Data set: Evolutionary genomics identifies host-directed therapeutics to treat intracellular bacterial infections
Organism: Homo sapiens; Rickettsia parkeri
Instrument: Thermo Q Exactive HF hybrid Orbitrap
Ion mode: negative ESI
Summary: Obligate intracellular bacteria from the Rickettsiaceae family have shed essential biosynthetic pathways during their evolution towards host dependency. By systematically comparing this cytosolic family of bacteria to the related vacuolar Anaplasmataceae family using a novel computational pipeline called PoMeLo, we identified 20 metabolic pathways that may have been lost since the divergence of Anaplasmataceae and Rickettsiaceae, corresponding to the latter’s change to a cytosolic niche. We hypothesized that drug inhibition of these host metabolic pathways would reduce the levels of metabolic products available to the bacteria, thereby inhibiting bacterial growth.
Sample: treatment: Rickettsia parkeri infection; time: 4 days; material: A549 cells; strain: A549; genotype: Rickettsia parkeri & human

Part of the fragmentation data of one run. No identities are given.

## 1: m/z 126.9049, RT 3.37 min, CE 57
ABUNDANT [over 33%]: 126.9049. LOW ABUNDANCE [up to 8%]: 83.9999	108.9126.

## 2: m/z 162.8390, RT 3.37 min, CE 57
ABUNDANT [over 33%]: 162.8391. LESS ABUNDANT [8 to 33%]: 118.9923. LOW ABUNDANCE [up to 8%]: 92.9960	104.9253	118.9261	142.9925	152.0141.

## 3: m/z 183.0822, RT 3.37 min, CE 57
ABUNDANT [over 33%]: 68.9956	94.9169	112.9853	139.0923	183.0816. LESS ABUNDANT [8 to 33%]: 116.9956.

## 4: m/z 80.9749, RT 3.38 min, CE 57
ABUNDANT [over 33%]: 51.4652	53.1860	53.9740	54.4735	62.5951	66.6541	74.6235.

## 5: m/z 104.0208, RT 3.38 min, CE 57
ABUNDANT [over 33%]: 51.1730	53.6810	92.4903.

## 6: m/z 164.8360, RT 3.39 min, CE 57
ABUNDANT [over 33%]: 164.8362. LOW ABUNDANCE [up to 8%]: 86.1076	100.0706	129.0050.

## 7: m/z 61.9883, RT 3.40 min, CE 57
ABUNDANT [over 33%]: 61.9882.

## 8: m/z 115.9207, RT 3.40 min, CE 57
ABUNDANT [over 33%]: 99.9258	115.9207. LOW ABUNDANCE [up to 8%]: 72.0456	98.0246.

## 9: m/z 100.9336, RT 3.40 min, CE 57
ABUNDANT [over 33%]: 100.9334. LESS ABUNDANT [8 to 33%]: 71.8567	78.1521	78.5679.

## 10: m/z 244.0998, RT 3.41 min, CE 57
ABUNDANT [over 33%]: 99.9258	172.0789	244.0998. LESS ABUNDANT [8 to 33%]: 173.9623. LOW ABUNDANCE [up to 8%]: 115.9206.

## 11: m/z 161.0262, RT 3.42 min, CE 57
ABUNDANT [over 33%]: 115.0207	116.9285. LESS ABUNDANT [8 to 33%]: 99.9257	142.9249.

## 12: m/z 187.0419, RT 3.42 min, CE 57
ABUNDANT [over 33%]: 115.0207	187.0418. LOW ABUNDANCE [up to 8%]: 141.8678.

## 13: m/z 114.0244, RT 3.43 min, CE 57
ABUNDANT [over 33%]: 114.0245. LESS ABUNDANT [8 to 33%]: 68.9956	69.9990	97.9315. LOW ABUNDANCE [up to 8%]: 53.9182.

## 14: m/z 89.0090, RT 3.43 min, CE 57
ABUNDANT [over 33%]: 71.0138	87.0087. LESS ABUNDANT [8 to 33%]: 69.9071.

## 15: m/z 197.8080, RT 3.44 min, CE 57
ABUNDANT [over 33%]: 160.8421	162.8392	197.8080.

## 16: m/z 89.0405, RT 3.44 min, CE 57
ABUNDANT [over 33%]: 71.0137	87.0087. LESS ABUNDANT [8 to 33%]: 63.9333.

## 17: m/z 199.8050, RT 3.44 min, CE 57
ABUNDANT [over 33%]: 162.8391	164.8362	199.8051. LOW ABUNDANCE [up to 8%]: 99.9257.

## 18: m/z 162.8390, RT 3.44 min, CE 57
ABUNDANT [over 33%]: 162.8391. LESS ABUNDANT [8 to 33%]: 118.9927. LOW ABUNDANCE [up to 8%]: 89.0243	92.9955	117.0251	123.1449	142.9933.

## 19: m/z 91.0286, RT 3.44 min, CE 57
ABUNDANT [over 33%]: 91.0287. LESS ABUNDANT [8 to 33%]: 56.2290	60.8393	77.9553	87.0087.

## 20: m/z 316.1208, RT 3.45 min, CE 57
ABUNDANT [over 33%]: 89.0245	226.0893. LESS ABUNDANT [8 to 33%]: 316.1200. LOW ABUNDANCE [up to 8%]: 172.0788.

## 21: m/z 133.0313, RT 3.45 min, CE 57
ABUNDANT [over 33%]: 115.0208	115.9205. LESS ABUNDANT [8 to 33%]: 59.0134.

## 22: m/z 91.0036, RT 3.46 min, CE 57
ABUNDANT [over 33%]: 53.9552.

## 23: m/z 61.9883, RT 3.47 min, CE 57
ABUNDANT [over 33%]: 61.9883.

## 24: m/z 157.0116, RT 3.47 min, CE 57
ABUNDANT [over 33%]: 89.0244. LESS ABUNDANT [8 to 33%]: 100.9260. LOW ABUNDANCE [up to 8%]: 99.9253.

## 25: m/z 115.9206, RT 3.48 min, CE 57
ABUNDANT [over 33%]: 99.9257	115.9206. LOW ABUNDANCE [up to 8%]: 79.7272.

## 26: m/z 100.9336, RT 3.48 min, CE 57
ABUNDANT [over 33%]: 100.9336. LESS ABUNDANT [8 to 33%]: 62.9045.

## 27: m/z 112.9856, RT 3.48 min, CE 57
ABUNDANT [over 33%]: 68.9957.

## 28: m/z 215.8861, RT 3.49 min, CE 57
ABUNDANT [over 33%]: 127.8701	159.8601. LOW ABUNDANCE [up to 8%]: 67.5024	90.8412	116.5873	127.4427	173.6553.

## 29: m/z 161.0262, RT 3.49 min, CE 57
ABUNDANT [over 33%]: 115.0207. LESS ABUNDANT [8 to 33%]: 116.9285. LOW ABUNDANCE [up to 8%]: 99.9256.

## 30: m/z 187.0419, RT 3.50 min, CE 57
ABUNDANT [over 33%]: 115.0207	187.0418. LOW ABUNDANCE [up to 8%]: 71.0138.
